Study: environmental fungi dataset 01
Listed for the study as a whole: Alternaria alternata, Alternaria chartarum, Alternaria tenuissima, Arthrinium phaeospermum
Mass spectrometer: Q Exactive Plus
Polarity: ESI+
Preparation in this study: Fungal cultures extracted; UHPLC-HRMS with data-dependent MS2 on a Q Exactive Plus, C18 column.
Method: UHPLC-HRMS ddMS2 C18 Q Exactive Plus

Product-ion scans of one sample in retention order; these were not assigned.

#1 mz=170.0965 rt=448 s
m/z	INTENSITY
65.040	0.01
92.050	0.12
93.058	0.20
128.951	0.01
146.962	0.01
153.070	0.01
170.097	1.00

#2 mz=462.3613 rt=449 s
m/z	INTENSITY
55.019	0.74
89.006	0.08
115.022	0.22
119.017	0.04
143.016	1.00
175.043	0.17
193.053	0.14
413.310	0.25
445.334	0.80

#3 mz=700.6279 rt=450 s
m/z	INTENSITY
55.019	0.72
71.086	0.04
89.006	0.52
115.022	0.27
143.016	0.74
413.309	0.13
683.601	1.00

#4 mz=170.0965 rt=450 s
m/z	INTENSITY
65.040	0.01
92.050	0.13
93.058	0.21
128.951	0.01
146.961	0.01
153.070	0.01
170.096	1.00

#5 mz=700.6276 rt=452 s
m/z	INTENSITY
55.019	0.82
73.029	0.05
89.006	0.55
105.001	0.04
115.022	0.24
143.016	0.71
413.309	0.15
683.600	1.00

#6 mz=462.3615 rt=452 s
m/z	INTENSITY
55.019	0.82
89.006	0.07
115.022	0.21
143.016	1.00
175.042	0.29
184.086	0.04
187.070	0.05
193.053	0.18
378.870	0.04
413.308	0.24
445.336	0.84

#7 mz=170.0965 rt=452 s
m/z	INTENSITY
65.039	0.01
92.050	0.13
93.058	0.22
124.087	0.01
128.950	0.01
146.961	0.01
153.070	0.01
170.097	1.00

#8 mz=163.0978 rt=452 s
m/z	INTENSITY
54.035	0.22
81.045	0.37
82.053	0.45
89.060	0.05
90.001	0.03
95.061	0.06
97.077	0.03
108.056	0.04
110.071	0.04
120.056	0.06
122.072	0.45
123.079	0.49
124.087	0.06
136.087	0.22
140.081	0.04
146.072	0.04
163.098	1.00

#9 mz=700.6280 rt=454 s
m/z	INTENSITY
55.019	0.75
57.071	0.04
73.029	0.10
89.006	0.49
91.058	0.05
115.022	0.24
143.016	0.70
371.101	0.09
413.309	0.11
683.601	1.00
700.618	0.04

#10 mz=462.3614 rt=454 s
m/z	INTENSITY
55.019	0.74
73.029	0.04
89.006	0.09
115.022	0.17
143.016	1.00
175.043	0.22
193.054	0.08
203.061	0.04
278.845	0.05
413.308	0.18
445.335	0.76

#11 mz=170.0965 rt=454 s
m/z	INTENSITY
65.039	0.01
92.050	0.12
93.058	0.21
124.087	0.01
128.951	0.01
146.961	0.01
153.070	0.01
170.096	1.00

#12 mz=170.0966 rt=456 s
m/z	INTENSITY
65.039	0.01
92.050	0.14
93.058	0.22
153.070	0.01
170.097	1.00

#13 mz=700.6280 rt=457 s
m/z	INTENSITY
55.019	0.88
73.029	0.06
89.006	0.50
105.001	0.04
115.022	0.20
143.016	0.65
161.027	0.04
413.309	0.06
683.600	1.00

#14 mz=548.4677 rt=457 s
m/z	INTENSITY
93.059	0.06
102.115	0.07
169.938	0.06
192.998	0.05
303.930	0.07
530.178	0.06
548.468	1.00

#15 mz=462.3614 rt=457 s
m/z	INTENSITY
55.019	0.80
68.084	0.06
72.879	0.05
89.006	0.12
115.022	0.12
143.016	1.00
175.043	0.23
193.053	0.09
413.308	0.29
428.338	0.05
445.336	0.92

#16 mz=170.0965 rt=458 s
m/z	INTENSITY
65.039	0.01
92.050	0.12
93.058	0.20
128.951	0.01
153.070	0.01
170.096	1.00

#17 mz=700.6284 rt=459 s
m/z	INTENSITY
55.019	1.00
57.071	0.06
71.086	0.04
73.029	0.10
89.006	0.60
105.001	0.09
115.022	0.25
143.016	0.77
413.308	0.13
683.601	0.98

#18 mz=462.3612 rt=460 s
m/z	INTENSITY
55.019	0.86
89.006	0.12
115.022	0.13
117.111	0.06
142.005	0.06
143.016	0.94
172.905	0.06
175.042	0.20
193.052	0.08
235.215	0.07
393.062	0.07
413.309	0.27
445.336	1.00

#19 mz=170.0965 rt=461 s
m/z	INTENSITY
92.050	0.13
93.058	0.22
153.070	0.01
170.096	1.00

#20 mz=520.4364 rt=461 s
m/z	INTENSITY
57.071	0.24
85.102	0.04
107.050	0.25
125.909	0.04
149.059	0.27
163.111	0.07
168.809	0.04
177.055	0.90
195.066	0.04
213.076	0.08
233.118	0.07
241.043	0.04
269.138	0.07
520.436	1.00

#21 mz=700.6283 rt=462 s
m/z	INTENSITY
55.019	0.82
57.071	0.06
73.029	0.11
89.006	0.49
105.001	0.11
115.021	0.23
143.016	0.68
161.027	0.04
413.310	0.12
683.601	1.00

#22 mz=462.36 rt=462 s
m/z	INTENSITY
55.019	0.85
89.006	0.09
115.021	0.14
143.016	1.00
175.043	0.13
193.052	0.13
199.948	0.05
207.047	0.05
244.930	0.06
413.307	0.09
445.335	0.68

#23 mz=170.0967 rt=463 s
m/z	INTENSITY
65.039	0.01
92.050	0.12
93.058	0.18
146.961	0.01
153.070	0.01
170.096	1.00

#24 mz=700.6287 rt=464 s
m/z	INTENSITY
55.019	0.93
57.071	0.10
71.086	0.05
73.029	0.10
89.006	0.44
105.001	0.11
115.022	0.30
143.016	0.79
413.309	0.18
683.490	0.05
683.601	1.00

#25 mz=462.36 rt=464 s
m/z	INTENSITY
55.019	0.68
115.021	0.12
143.016	0.86
175.043	0.07
261.222	0.06
335.117	0.06
393.765	0.06
413.308	0.24
445.335	1.00

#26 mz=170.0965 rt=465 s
m/z	INTENSITY
65.039	0.01
92.050	0.12
93.058	0.19
124.087	0.01
128.951	0.01
153.070	0.01
170.097	1.00

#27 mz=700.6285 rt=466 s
m/z	INTENSITY
55.019	0.68
73.029	0.05
89.006	0.50
105.001	0.13
115.022	0.28
143.016	0.80
413.310	0.15
683.601	1.00

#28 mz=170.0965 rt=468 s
m/z	INTENSITY
65.039	0.01
92.050	0.14
93.058	0.22
128.951	0.01
146.962	0.01
153.070	0.02
170.096	1.00

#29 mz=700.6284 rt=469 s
m/z	INTENSITY
55.019	0.82
66.951	0.12
73.029	0.11
89.006	0.44
105.001	0.05
115.022	0.15
143.016	0.65
413.308	0.14
683.490	0.04
683.601	1.00

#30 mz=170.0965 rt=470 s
m/z	INTENSITY
65.039	0.01
92.050	0.14
93.058	0.20
128.951	0.01
146.961	0.01
153.070	0.01
170.096	1.00

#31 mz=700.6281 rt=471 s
m/z	INTENSITY
55.019	0.93
71.086	0.04
73.029	0.06
89.006	0.65
105.001	0.06
115.022	0.28
143.016	0.79
413.307	0.14
683.601	1.00

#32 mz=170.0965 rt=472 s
m/z	INTENSITY
65.039	0.01
92.050	0.14
93.058	0.22
128.951	0.02
146.961	0.02
153.070	0.01
170.097	1.00

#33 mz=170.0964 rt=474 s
m/z	INTENSITY
65.039	0.01
92.050	0.12
93.058	0.19
128.951	0.02
146.961	0.02
153.070	0.01
170.096	1.00

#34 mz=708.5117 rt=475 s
m/z	INTENSITY
57.071	0.21
251.047	0.05
327.078	0.46
383.139	0.05
439.205	0.10
495.266	0.60
551.328	0.35
607.393	0.07
663.454	0.27
708.509	1.00

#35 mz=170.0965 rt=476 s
m/z	INTENSITY
65.039	0.01
92.050	0.14
93.058	0.21
128.951	0.04
146.962	0.03
170.097	1.00

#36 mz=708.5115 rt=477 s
m/z	INTENSITY
57.071	0.21
91.055	0.03
251.046	0.06
327.078	0.43
383.140	0.05
439.203	0.09
495.266	0.64
551.329	0.38
607.390	0.10
663.456	0.29
708.511	1.00

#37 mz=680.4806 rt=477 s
m/z	INTENSITY
57.071	0.17
251.047	0.06
327.078	0.37
383.141	0.05
439.204	0.11
495.267	0.62
551.328	0.30
607.392	0.09
663.455	1.00

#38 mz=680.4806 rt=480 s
m/z	INTENSITY
57.071	0.26
147.117	0.04
251.047	0.08
327.078	0.55
439.203	0.13
495.266	0.76
551.328	0.37
607.388	0.11
663.454	1.00

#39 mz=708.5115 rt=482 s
m/z	INTENSITY
57.071	0.23
251.045	0.04
327.079	0.49
439.206	0.09
495.266	0.82
551.327	0.47
607.391	0.06
663.453	0.35
708.510	1.00

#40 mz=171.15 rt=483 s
m/z	INTENSITY
55.055	0.10
72.045	0.56
83.086	0.14
89.072	0.66
171.149	1.00

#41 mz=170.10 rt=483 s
m/z	INTENSITY
55.935	0.02
92.050	0.15
93.058	0.23
128.951	0.06
146.961	0.07
153.070	0.02
170.096	1.00

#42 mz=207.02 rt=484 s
m/z	INTENSITY
115.964	1.00
116.972	0.27
133.975	0.45
156.991	0.07
165.991	0.11
184.002	0.27

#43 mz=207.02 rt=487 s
m/z	INTENSITY
115.964	1.00
116.972	0.23
133.975	0.32
156.991	0.04
165.991	0.08
184.002	0.25

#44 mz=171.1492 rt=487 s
m/z	INTENSITY
55.055	0.11
72.045	0.58
83.086	0.15
88.953	0.07
89.072	0.60
120.033	0.04
148.027	0.05
171.149	1.00

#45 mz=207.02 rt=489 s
m/z	INTENSITY
115.964	1.00
116.972	0.24
133.975	0.36
165.991	0.09
184.002	0.28

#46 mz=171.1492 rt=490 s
m/z	INTENSITY
53.940	0.03
55.055	0.09
72.045	0.59
83.086	0.15
88.953	0.20
89.072	0.60
106.964	0.06
126.956	0.03
144.966	0.03
171.149	1.00

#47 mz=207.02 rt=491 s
m/z	INTENSITY
115.964	1.00
116.972	0.26
133.975	0.40
156.991	0.05
165.991	0.09
184.002	0.28

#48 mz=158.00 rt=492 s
m/z	INTENSITY
78.998	0.15
97.008	0.50
106.992	0.27
125.003	1.00
139.018	0.05

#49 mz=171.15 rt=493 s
m/z	INTENSITY
53.940	0.06
55.055	0.08
72.045	0.55
83.086	0.12
88.953	0.12
89.072	0.54
97.008	0.13
120.024	0.06
121.950	0.03
126.956	0.10
128.951	0.04
130.008	0.06
144.966	0.09
146.961	0.04
147.945	0.03
147.964	0.04
148.018	0.17
171.149	1.00

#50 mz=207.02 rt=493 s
m/z	INTENSITY
115.964	1.00
116.972	0.28
129.980	0.04
133.975	0.48
156.991	0.07
165.991	0.11
184.002	0.30

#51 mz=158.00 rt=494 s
m/z	INTENSITY
78.998	0.17
97.008	0.49
106.992	0.31
125.003	1.00

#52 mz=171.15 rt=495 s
m/z	INTENSITY
53.940	0.09
55.055	0.08
72.045	0.53
83.086	0.14
88.953	0.11
89.072	0.60
97.008	0.22
103.940	0.06
120.024	0.06
121.950	0.08
126.956	0.19
128.951	0.05
129.953	0.07
130.008	0.08
144.966	0.15
147.963	0.07
148.019	0.22
171.149	1.00

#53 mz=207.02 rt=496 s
m/z	INTENSITY
115.964	1.00
116.972	0.26
129.980	0.06
133.975	0.48
156.991	0.08
165.991	0.11
184.002	0.29

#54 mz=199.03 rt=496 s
m/z	INTENSITY
74.097	0.15
78.998	0.13
97.008	0.33
100.076	0.45
106.992	0.33
111.969	0.11
125.003	1.00
129.979	0.06
139.018	0.04
139.963	0.10
157.975	0.14
158.003	0.47
176.014	0.44

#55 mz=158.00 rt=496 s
m/z	INTENSITY
78.998	0.20
97.008	0.47
106.992	0.32
125.003	1.00

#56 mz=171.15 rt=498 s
m/z	INTENSITY
53.940	0.14
55.055	0.09
72.045	0.57
83.086	0.16
88.953	0.11
89.072	0.57
97.008	0.18
103.940	0.09
121.950	0.10
126.956	0.29
128.951	0.10
129.953	0.09
130.008	0.08
144.966	0.22
146.961	0.10
147.965	0.11
148.019	0.22
171.149	1.00

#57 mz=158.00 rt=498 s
m/z	INTENSITY
78.998	0.21
97.008	0.45
106.992	0.35
125.003	1.00

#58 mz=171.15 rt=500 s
m/z	INTENSITY
53.940	0.18
55.055	0.10
72.045	0.57
83.086	0.14
88.953	0.12
89.072	0.59
97.008	0.15
103.940	0.12
121.950	0.12
126.956	0.35
128.951	0.10
129.953	0.13
130.008	0.08
144.966	0.32
146.962	0.11
147.964	0.13
148.019	0.19
171.149	1.00

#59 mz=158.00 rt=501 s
m/z	INTENSITY
78.998	0.19
97.008	0.46
106.992	0.32
125.003	1.00
139.018	0.04

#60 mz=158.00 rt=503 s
m/z	INTENSITY
78.998	0.17
97.008	0.46
106.992	0.31
125.003	1.00

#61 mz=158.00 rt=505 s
m/z	INTENSITY
78.998	0.17
97.008	0.46
106.992	0.32
125.003	1.00

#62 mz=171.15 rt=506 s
m/z	INTENSITY
53.940	0.20
55.055	0.10
70.943	0.07
72.045	0.59
83.086	0.16
88.953	0.13
89.072	0.62
97.008	0.10
103.940	0.11
121.950	0.14
126.956	0.37
128.951	0.09
129.953	0.09
144.966	0.34
146.961	0.08
147.965	0.18
148.019	0.10
171.149	1.00

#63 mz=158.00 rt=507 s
m/z	INTENSITY
78.998	0.17
97.008	0.49
106.992	0.32
125.003	1.00
139.018	0.04

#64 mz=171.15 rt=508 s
m/z	INTENSITY
53.940	0.21
55.055	0.10
70.943	0.09
72.045	0.64
83.086	0.15
88.953	0.10
89.072	0.66
97.008	0.10
103.940	0.09
121.950	0.11
126.956	0.35
128.951	0.08
129.953	0.09
144.966	0.30
146.961	0.07
147.966	0.13
148.019	0.11
171.149	1.00

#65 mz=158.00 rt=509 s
m/z	INTENSITY
78.998	0.16
97.008	0.49
106.992	0.30
125.003	1.00
139.018	0.04

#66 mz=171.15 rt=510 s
m/z	INTENSITY
53.940	0.14
55.055	0.09
72.045	0.52
83.086	0.12
88.953	0.10
89.072	0.61
97.008	0.05
103.940	0.10
111.969	0.05
121.950	0.09
126.956	0.29
128.951	0.06
129.954	0.05
144.966	0.25
147.965	0.09
148.018	0.06
165.976	0.05
171.149	1.00

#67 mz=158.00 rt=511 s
m/z	INTENSITY
78.998	0.16
97.008	0.50
106.992	0.30
125.003	1.00
139.018	0.05

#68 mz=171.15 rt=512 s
m/z	INTENSITY
53.940	0.14
55.055	0.11
70.943	0.06
72.045	0.56
83.086	0.13
86.974	0.05
88.953	0.08
89.072	0.60
103.940	0.07
121.951	0.11
126.956	0.25
128.951	0.06
129.953	0.05
144.966	0.27
146.961	0.05
147.966	0.07
148.019	0.07
171.149	1.00

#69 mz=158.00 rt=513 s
m/z	INTENSITY
78.998	0.15
97.008	0.47
106.992	0.27
125.003	1.00
139.018	0.05

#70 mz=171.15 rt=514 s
m/z	INTENSITY
53.940	0.13
55.055	0.10
69.071	0.04
70.942	0.04
72.045	0.58
83.086	0.12
88.953	0.08
89.072	0.56
97.008	0.05
103.940	0.07
121.950	0.09
126.956	0.21
128.951	0.05
129.953	0.05
144.966	0.22
146.961	0.04
147.967	0.06
171.149	1.00

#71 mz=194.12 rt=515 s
m/z	INTENSITY
58.066	0.14
82.934	0.10
107.050	0.11
118.955	0.05
119.963	0.03
135.044	0.55
137.060	0.03
141.971	0.14
142.978	0.10
147.958	0.04
156.958	0.03
170.973	0.39
184.989	0.03
194.118	1.00

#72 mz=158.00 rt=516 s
m/z	INTENSITY
78.998	0.14
97.008	0.50
106.992	0.27
125.003	1.00
139.018	0.04
